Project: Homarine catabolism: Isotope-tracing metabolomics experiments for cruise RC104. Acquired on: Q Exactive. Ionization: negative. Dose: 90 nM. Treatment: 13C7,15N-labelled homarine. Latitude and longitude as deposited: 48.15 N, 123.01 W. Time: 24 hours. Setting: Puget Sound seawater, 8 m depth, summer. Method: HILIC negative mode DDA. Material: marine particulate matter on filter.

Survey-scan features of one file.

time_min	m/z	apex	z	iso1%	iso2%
16.75	324.8542	2.4e4	-	-	-
16.75	206.1624	1.6e4	-	-	-
16.77	96.0442	1.4e4	-	-	-
16.79	209.0087	6.5e4	-	-	-
16.79	165.0184	3.3e4	-	-	-
16.81	168.9602	4.1e4	-	-	-
16.81	115.0137	1.5e4	-	-	-
16.83	61.0008	1.0e5	-	-	-
16.83	194.9052	1.9e4	-	-	-
16.85	146.0350	4.3e4	-	-	-
16.85	150.9584	2.0e4	-	-	-
16.87	98.0235	8.0e4	-	-	-
16.87	61.0361	3.4e4	-	-	-
16.87	149.0540	1.4e4	-	-	-
16.90	190.9180	8.5e4	-	-	-
16.90	143.9146	5.2e4	-	-	-
16.90	150.0299	2.7e4	-	-	-
16.92	121.0283	3.3e4	-	-	-
16.94	92.9661	2.2e4	-	-	-
16.94	305.8741	2.1e4	-	-	-
16.94	61.0137	1.7e4	-	-	-
16.94	277.8895	1.5e4	-	-	-
16.99	380.8527	1.4e4	-	-	-
17.01	117.9275	2.0e4	-	-	-
17.03	61.1149	8.8e4	-	-	-
17.03	61.0166	2.7e4	-	-	-
17.03	297.8855	2.2e4	-	-	-
17.03	115.0137	1.6e4	-	-	-
17.03	148.0618	1.4e4	-	-	-
17.05	211.2798	5.0e4	-	-	-
17.05	212.1324	3.2e4	-	-	-
17.05	241.8949	2.0e4	-	-	-
17.05	149.0347	1.7e4	-	-	-
17.05	61.0022	1.7e4	-	-	-
17.07	212.0259	1.8e4	-	-	-
17.07	278.8812	1.8e4	-	-	-
17.07	247.9118	1.7e4	-	-	-
17.07	260.8792	1.6e4	-	-	-
17.07	157.0107	1.6e4	-	-	-
17.09	132.8667	2.0e4	-	-	-
